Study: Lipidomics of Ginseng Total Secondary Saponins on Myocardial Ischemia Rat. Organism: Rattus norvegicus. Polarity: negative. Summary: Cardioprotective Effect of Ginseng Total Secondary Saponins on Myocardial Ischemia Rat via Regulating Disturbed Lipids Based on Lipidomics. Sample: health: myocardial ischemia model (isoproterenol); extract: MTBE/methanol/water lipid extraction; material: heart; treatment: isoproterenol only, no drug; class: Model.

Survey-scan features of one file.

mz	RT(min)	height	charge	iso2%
757.423	3.29	2.7e3	-	-
713.474	3.29	2.5e3	-	-
723.503	3.31	1.4e4	1	-
740.493	3.31	4.8e3	-	-
853.578	3.40	6.3e3	-	-
826.559	3.40	3.9e3	-	-
870.509	3.42	2.8e3	-	-
949.672	3.50	1.1e4	1	-
740.493	3.73	2.0e3	-	-
949.673	3.82	1.9e3	-	-
740.493	4.06	2.5e3	-	-
949.672	5.54	1.8e3	-	-
740.492	5.55	1.2e3	-	-
826.559	5.61	1.2e3	-	-
843.251	5.66	2.5e3	-	-
842.248	5.75	4.4e3	-	-
713.474	5.77	2.0e3	-	-
685.288	5.81	1.3e3	-	-
826.558	5.90	1.9e3	-	-
810.221	5.94	3.0e3	1	-
724.507	6.05	2.0e3	-	-
949.673	6.41	1.6e3	-	-
509.337	6.43	2.6e3	-	-
575.240	6.45	2.6e3	-	-
601.226	6.56	2.2e3	-	-
889.393	6.59	6.4e3	-	-
683.258	6.61	1.5e4	1	-
867.412	6.61	1.1e4	1	-
830.570	6.61	3.1e3	-	-
736.480	6.61	1.1e3	-	-
751.246	6.63	4.0e3	-	-
602.233	6.65	1.2e3	-	-
767.198	6.67	1.9e3	-	-
601.318	6.68	1.3e3	-	-
569.274	6.70	4.5e3	-	-
601.196	6.70	1.2e3	-	-
601.187	6.72	8.5e2	-	-
627.251	6.74	2.4e3	-	-
512.300	6.76	5.4e3	-	-
828.555	6.76	3.4e3	-	-
899.416	6.77	1.2e4	1	-
759.212	6.77	5.6e3	1	-
649.255	6.77	3.6e3	-	-
976.636	6.77	2.2e3	-	-
686.233	6.77	1.8e3	-	-
921.400	6.79	6.3e3	1	-
727.336	6.79	3.7e3	-	-
625.255	6.81	6.9e3	1	-
685.207	6.81	2.6e3	-	-
601.206	6.81	1.8e3	-	-
601.269	6.81	1.7e3	-	-
601.214	6.81	1.5e3	-	-
602.248	6.83	2.3e3	-	-
708.216	6.83	1.8e3	-	-
827.200	6.85	2.8e3	-	-
728.339	6.85	1.4e3	-	-
601.310	6.87	1.3e3	-	-
601.160	6.88	1.2e3	-	-
601.305	6.90	1.2e3	-	-
654.303	6.92	7.5e3	-	-
602.248	6.92	1.5e3	-	-
609.221	6.94	2.0e3	-	-
630.319	6.94	1.5e3	-	-
512.300	6.96	1.2e4	-	-
800.156	6.96	3.1e3	-	-
580.288	6.96	3.0e3	-	-
734.169	6.98	3.5e3	-	-
736.480	6.98	2.3e3	-	-
601.232	6.98	2.0e3	-	-
562.316	6.99	1.2e4	1	-
566.251	6.99	1.2e4	-	-
587.240	6.99	5.5e3	1	-
634.238	6.99	4.6e3	-	-
805.410	6.99	4.0e3	-	-
904.575	6.99	3.6e3	1	-
849.566	6.99	1.8e3	-	-
630.302	7.01	4.2e3	-	-
828.570	7.01	1.6e3	-	-
731.264	7.03	1.1e4	-	-
522.263	7.03	5.7e3	-	-
711.277	7.03	5.7e3	-	-
905.472	7.03	4.1e3	-	-
799.252	7.03	2.5e3	-	-
627.271	7.03	2.1e3	-	-
940.647	7.05	2.4e3	-	-
929.472	7.07	7.5e3	1	-
749.247	7.07	3.0e3	-	-
949.672	7.07	2.8e3	-	-
1102.877	7.07	1.3e3	-	-
1112.609	7.08	6.5e3	-	-
823.252	7.08	5.3e3	-	-
704.266	7.08	4.3e3	-	-
677.248	7.08	3.1e3	-	-
645.286	7.10	3.6e3	-	-
663.297	7.10	2.2e3	-	-
674.290	7.10	2.1e3	-	-
715.471	7.12	4.8e3	1	-
918.496	7.12	2.5e3	-	-
931.466	7.12	2.3e3	-	-
636.255	7.14	5.9e3	-	-
658.237	7.14	5.2e3	-	-
542.251	7.14	4.6e3	-	-
481.237	7.14	3.5e3	-	-
838.595	7.14	1.8e3	-	-
620.346	7.14	8.8e2	-	-
590.251	7.16	1.3e4	1	-
588.256	7.16	3.9e3	-	-
966.663	7.18	6.3e3	1	-
450.263	7.18	4.4e3	-	-
702.225	7.18	2.9e3	-	-
1089.547	7.18	2.3e3	-	-
612.255	7.19	8.5e3	-	-
634.238	7.19	7.1e3	1	-
939.643	7.19	4.8e3	-	-
791.491	7.19	4.6e3	-	-
601.244	7.19	2.6e3	-	-
601.231	7.19	1.3e3	-	-
625.252	7.21	3.5e3	-	-
1164.571	7.21	2.9e3	-	-
1031.708	7.23	1.4e4	1	-
1144.792	7.23	6.9e3	1	-
731.264	7.23	5.0e3	-	-
621.295	7.25	1.2e4	-	-
619.247	7.25	9.9e2	-	-
568.259	7.27	4.4e3	1	-
663.291	7.27	4.2e3	-	-
756.268	7.27	3.0e3	-	-
601.245	7.27	2.1e3	-	-
606.303	7.29	1.1e4	1	-
931.466	7.29	7.6e3	1	-
1105.771	7.29	2.5e3	-	-
645.305	7.30	1.5e4	1	-
804.486	7.30	1.0e4	-	-
526.316	7.30	6.1e3	-	-
880.446	7.30	5.2e3	-	-
913.433	7.30	4.2e3	-	-
1102.722	7.30	3.9e3	1	27
520.268	7.32	1.5e4	1	-
623.345	7.32	7.7e3	-	-
645.326	7.32	7.1e3	-	-
856.446	7.32	3.8e3	-	-
876.590	7.32	2.4e3	-	-
727.335	7.32	1.6e3	-	-
603.271	7.34	1.4e4	1	-
819.450	7.34	1.3e4	-	-
841.432	7.34	7.7e3	-	-
643.248	7.34	5.6e3	-	-
1000.591	7.34	2.2e3	-	-
518.251	7.36	2.6e3	-	-
878.502	7.38	9.3e3	-	-
450.263	7.38	6.8e3	-	-
748.306	7.39	1.2e4	-	-
1026.608	7.39	7.3e3	-	-
714.477	7.39	6.9e3	-	-
828.556	7.39	5.2e3	-	-
1199.651	7.41	1.2e4	-	-
581.320	7.41	9.9e3	-	-
552.309	7.41	8.3e3	-	-
621.304	7.43	9.8e3	-	-
613.271	7.43	1.8e3	-	-
1175.650	7.46	9.9e3	-	-
596.298	7.46	7.7e3	-	-
605.319	7.48	7.3e3	-	-
1043.573	7.50	8.8e3	1	-
996.613	7.50	8.3e3	-	-
524.195	7.50	4.7e3	-	-
526.315	7.50	4.6e3	-	-
588.348	7.51	8.9e3	-	-
1071.544	7.53	1.5e4	-	-
615.269	7.53	1.2e4	-	-
572.298	7.53	1.1e4	-	-
1032.555	7.53	9.9e3	-	-
476.271	7.53	8.8e3	-	-
555.272	7.53	6.1e3	-	-
953.563	7.54	1.4e4	-	-
531.272	7.56	1.3e4	-	-
512.781	7.58	1.0e4	-	-
546.283	7.59	6.4e3	-	-
1002.412	7.59	2.9e3	-	-
1020.581	7.63	3.4e3	-	-
1087.598	7.64	1.2e4	1	-
504.309	7.64	8.3e3	-	-
1084.766	7.64	5.9e3	-	-
1111.597	7.66	1.4e4	1	-
524.259	7.66	1.4e4	-	-
628.324	7.66	1.2e4	-	-
1048.547	7.66	1.2e4	-	-
521.804	7.66	7.7e3	2	-
524.301	7.66	4.6e3	-	-
1071.543	7.67	6.9e3	-	-
828.553	7.67	3.7e3	-	-
1093.625	7.69	1.2e4	-	-
476.271	7.71	1.3e4	-	-
615.269	7.71	1.3e4	-	-
570.283	7.71	8.9e3	-	-
572.298	7.71	6.7e3	-	-
1091.532	7.74	8.0e3	-	-
501.235	7.74	2.9e3	-	-
741.495	7.76	7.6e3	-	-
534.283	7.76	7.1e3	-	-
500.352	7.76	3.4e3	-	-
1002.517	7.76	3.4e3	-	-
1059.567	7.77	7.5e3	-	-
636.251	7.77	7.2e3	-	-
563.273	7.77	4.6e3	-	-
1063.596	7.79	1.5e4	1	-
563.238	7.79	5.7e3	-	-
971.610	7.80	1.1e4	1	-
540.315	7.80	1.0e4	-	-
1052.581	7.80	6.1e3	-	-
852.484	7.82	1.5e4	1	-
967.510	7.82	6.7e3	1	-
472.253	7.82	6.1e3	-	-
1090.616	7.82	6.0e3	-	-
1103.651	7.82	5.1e3	-	-
1116.772	7.84	1.5e4	1	21
480.309	7.84	8.8e3	-	-
1098.588	7.84	4.2e3	-	-
1020.534	7.84	3.9e3	-	-
797.442	7.85	1.4e4	-	-
992.597	7.85	8.0e3	-	-
970.519	7.85	5.2e3	1	-
1016.599	7.87	9.6e3	-	-
955.531	7.87	9.3e3	1	-
978.605	7.87	9.3e3	1	-
658.332	7.87	5.5e3	-	-
1040.600	7.87	4.9e3	-	-
1045.560	7.87	3.0e3	-	-
666.340	7.89	1.0e4	1	-
931.531	7.89	8.6e3	1	-
984.557	7.89	4.5e3	-	-
809.464	7.89	4.5e3	-	-
557.287	7.89	4.2e3	-	-
583.226	7.89	4.0e3	-	-
665.291	7.89	3.8e3	-	-
552.330	7.89	2.0e3	-	-
551.259	7.91	1.3e4	-	-
900.536	7.91	1.2e4	1	-
924.537	7.91	9.4e3	1	-
602.257	7.91	6.8e3	-	-
953.563	7.91	6.0e3	-	-
936.558	7.91	5.6e3	-	-
607.225	7.91	2.8e3	-	-
967.554	7.91	2.0e3	-	-
1021.536	7.91	1.5e3	-	-
1010.572	7.93	1.1e4	1	-
966.661	7.93	4.4e3	1	-
588.252	7.93	2.4e3	-	-
1029.595	7.94	9.4e3	-	-
662.268	7.94	8.0e3	1	-
1075.576	7.94	6.5e3	-	-
550.350	7.94	4.5e3	-	-
618.340	7.94	2.8e3	-	-
1071.639	7.94	2.4e3	-	-
570.300	7.94	1.8e3	-	-
577.275	7.96	1.1e4	-	-
1036.590	7.96	8.5e3	1	-
570.280	7.96	8.4e3	1	-
584.298	7.96	7.3e3	-	-
1099.601	7.96	3.4e3	-	-
1089.614	7.98	1.1e4	1	-
526.285	7.98	9.0e3	-	-
939.641	7.98	3.8e3	-	-
904.573	7.98	3.2e3	-	-
1095.643	7.98	2.7e3	-	-
540.830	7.98	8.8e2	-	-
1004.620	8.00	1.5e4	1	-
1067.632	8.00	6.3e3	1	-
1017.616	8.00	5.2e3	-	-
670.288	8.00	4.8e3	-	-
682.333	8.00	4.6e3	-	-
716.474	8.00	2.2e3	-	-
1109.679	8.02	1.0e4	1	-
530.301	8.02	8.4e3	-	-
1085.680	8.02	6.7e3	1	-
744.292	8.02	5.1e3	-	-
624.291	8.02	4.2e3	-	-
532.298	8.02	3.0e3	-	-
541.320	8.02	2.9e3	-	-
625.307	8.02	2.9e3	-	-
557.320	8.03	1.2e4	1	-
837.590	8.03	8.5e3	1	-
1096.587	8.03	5.6e3	-	-
554.345	8.03	4.0e3	-	-
541.303	8.03	2.3e3	-	-
540.025	8.03	1.8e3	-	-
540.612	8.03	1.6e3	-	-
539.980	8.03	1.4e3	-	-
598.289	8.05	3.3e3	-	-
587.238	8.05	2.4e3	-	-
540.596	8.05	1.8e3	-	-
992.598	8.07	9.2e3	-	-
1015.597	8.08	1.3e4	1	-
1129.666	8.08	1.2e4	1	-
997.626	8.08	1.0e4	1	-
497.267	8.08	9.7e3	-	-
1018.616	8.08	5.7e3	-	-
556.316	8.08	4.6e3	-	-
949.671	8.08	3.9e3	-	-
1053.593	8.10	7.9e3	1	-
585.303	8.10	6.5e3	-	-
828.567	8.10	3.2e3	-	-
527.288	8.10	1.5e3	-	-
1001.560	8.12	1.1e4	1	-
955.579	8.12	9.1e3	1	-
452.782	8.12	3.2e3	-	-
1155.682	8.14	8.1e3	-	-
486.813	8.14	6.4e3	-	-
582.235	8.14	2.9e3	-	-
566.276	8.14	2.5e3	-	-
566.416	8.14	2.4e3	-	-
566.205	8.14	1.7e3	-	-
588.252	8.15	1.4e4	-	-
583.335	8.15	1.1e4	-	-
862.521	8.15	6.7e3	-	-
640.361	8.15	6.4e3	-	-
930.582	8.15	4.4e3	-	-
566.399	8.15	3.6e3	-	-
1024.644	8.15	3.0e3	-	-
566.221	8.15	1.6e3	-	-
567.385	8.15	1.6e3	-	-
566.132	8.15	1.1e3	-	-
1030.635	8.17	1.1e4	1	-
962.573	8.17	6.6e3	1	-
1054.539	8.17	2.4e3	-	-
566.139	8.17	1.4e3	-	-
567.393	8.17	1.3e3	-	-
478.286	8.19	1.2e4	-	-
577.274	8.19	6.7e3	-	-
636.338	8.19	3.8e3	-	-
1002.650	8.19	2.4e3	-	-
792.495	8.19	2.2e3	-	-
953.560	8.20	8.6e3	1	-
966.660	8.20	7.7e3	-	-
1067.628	8.20	6.0e3	-	-
939.641	8.20	5.0e3	-	-
904.572	8.20	3.6e3	-	-
480.299	8.20	3.4e3	-	-
623.235	8.20	2.4e3	-	-
614.267	8.22	9.4e3	-	-
981.595	8.24	2.8e3	-	-
559.226	8.26	8.6e3	-	-
918.583	8.26	6.3e3	-	-
898.517	8.26	4.9e3	-	-
584.298	8.26	2.4e3	-	-
1101.756	8.28	8.9e3	1	-
535.303	8.28	3.5e3	-	-
1012.586	8.29	1.3e4	1	-
1137.710	8.29	9.2e3	1	-
627.213	8.29	3.1e3	-	-
510.284	8.29	2.7e3	-	-
940.646	8.29	1.8e3	-	-
950.671	8.29	1.8e3	-	-
702.320	8.31	1.1e4	1	-
1080.575	8.31	2.9e3	-	-
583.335	8.33	1.1e4	-	-
1155.682	8.33	6.0e3	1	-
1117.644	8.35	1.0e4	1	-
860.547	8.35	9.8e3	1	-
1099.673	8.35	3.9e3	1	-
974.549	8.35	3.8e3	-	-
1068.632	8.35	3.4e3	-	-
567.307	8.35	1.3e3	-	-
1079.607	8.38	1.5e4	1	-
1009.661	8.38	1.1e4	1	-
552.308	8.40	1.4e4	-	-
572.315	8.40	8.1e3	-	-
594.338	8.40	5.8e3	-	-
890.498	8.40	4.9e3	-	-
497.267	8.40	4.4e3	-	-
1080.554	8.40	2.2e3	-	-
1025.656	8.42	7.8e3	-	-
1130.569	8.42	2.4e3	-	-
959.647	8.43	1.1e4	1	-
840.482	8.43	8.2e3	1	-
608.250	8.43	3.2e3	-	-
614.268	8.45	1.5e4	1	-
915.584	8.45	7.2e3	-	-
1047.563	8.45	6.6e3	-	-
479.290	8.45	6.2e3	1	-
563.271	8.45	5.2e3	-	-
479.286	8.45	4.0e3	-	-
536.252	8.45	2.8e3	-	-
684.348	8.47	5.8e3	-	-
682.255	8.47	4.6e3	-	-
562.255	8.47	3.2e3	-	-
436.283	8.47	2.3e3	-	-
945.595	8.47	1.4e3	-	-
917.601	8.49	9.8e3	1	-
529.304	8.49	5.9e3	-	-
500.278	8.49	4.8e3	-	-
950.551	8.49	3.0e3	1	-
987.641	8.49	2.4e3	-	-
524.299	8.50	8.0e3	-	-
438.299	8.50	7.0e3	-	-
572.296	8.50	6.4e3	-	-
967.616	8.50	6.3e3	1	-
828.554	8.52	7.8e3	-	-
716.474	8.52	3.4e3	-	-
531.317	8.52	3.0e3	-	-
